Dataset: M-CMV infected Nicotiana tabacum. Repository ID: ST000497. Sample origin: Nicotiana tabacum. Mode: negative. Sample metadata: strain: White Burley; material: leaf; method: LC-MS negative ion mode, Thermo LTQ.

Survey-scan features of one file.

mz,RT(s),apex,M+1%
207.1,353,1.3e3,-
691.7,353,1.1e3,-
567.6,353,9.2e2,-
504.8,353,8.8e2,-
585.8,353,8.5e2,-
201.2,353,7.8e2,-
261.2,353,6.8e2,-
823.8,353,1.9e3,50
888.6,353,1.6e3,-
299.4,353,1.5e3,-
909.4,353,1.5e3,-
132.1,353,1.5e3,-
930.1,353,1.4e3,-
391.3,353,1.4e3,-
571.5,353,1.1e3,-
493.5,353,1.0e3,-
298.4,353,7.5e2,-
666.8,354,4.2e3,-
334.5,354,3.4e3,37
891.9,354,3.3e3,-
278.8,354,3.0e3,-
709.3,354,2.7e3,-
327.4,354,2.3e3,-
178.4,354,2.1e3,-
853.8,354,1.8e3,-
695.1,354,1.5e3,-
267.3,354,1.3e3,-
181.1,354,1.3e3,-
198.1,354,1.2e3,-
690.7,354,1.2e3,-
715.9,354,1.1e3,-
687.6,354,1.1e3,-
182.1,354,1.1e3,-
946.9,354,8.9e2,-
588.6,354,7.0e2,-
562.7,354,4.1e3,-
863.4,354,3.1e3,-
697.6,354,3.0e3,-
911.3,354,1.5e3,53
696.7,354,1.2e3,-
944.2,354,1.2e3,-
174.1,354,1.2e3,-
740.7,354,1.1e3,-
695.5,354,1.6e3,-
465.6,354,1.4e3,-
889.5,354,1.2e3,-
393.8,354,1.2e3,-
583.7,354,1.2e3,-
436.8,354,1.1e3,-
926.9,354,8.1e2,-
593.8,354,7.5e2,-
864.4,355,2.8e3,-
928.4,355,2.3e3,-
353.9,355,2.1e3,-
370.8,355,1.2e3,-
390.4,355,1.1e3,-
570.0,355,4.0e3,35
395.5,355,3.6e3,-
556.1,355,3.5e3,-
735.0,355,2.3e3,-
838.7,355,2.2e3,-
678.8,355,2.1e3,-
796.9,355,2.1e3,-
229.0,355,2.0e3,-
783.7,355,2.0e3,40
128.2,355,1.6e3,-
548.7,355,1.5e3,-
675.6,355,1.2e3,-
413.5,355,9.1e2,-
854.6,356,2.6e3,-
956.0,356,1.2e3,-
264.3,356,6.9e2,-
541.1,356,2.2e3,-
822.2,356,2.1e3,-
782.7,356,1.5e3,-
338.5,356,1.4e3,-
711.6,356,1.4e3,-
100.0,356,1.4e3,-
367.1,356,1.1e3,-
297.3,357,4.0e3,-
494.5,357,2.8e3,-
632.7,357,1.7e3,-
528.6,357,1.4e3,-
212.3,357,1.3e3,-
926.0,357,9.0e2,-
779.7,357,3.9e3,66
389.1,357,3.5e3,-
496.6,357,1.4e3,-
506.6,357,1.3e3,-
485.4,357,1.3e3,-
928.0,357,9.8e2,-
626.8,357,5.6e2,-
850.5,358,2.6e3,66
144.2,358,2.5e3,-
710.5,358,2.0e3,-
893.3,358,1.6e3,86
301.2,358,1.6e3,-
885.0,358,1.6e3,-
382.5,358,1.4e3,-
326.6,358,1.2e3,-
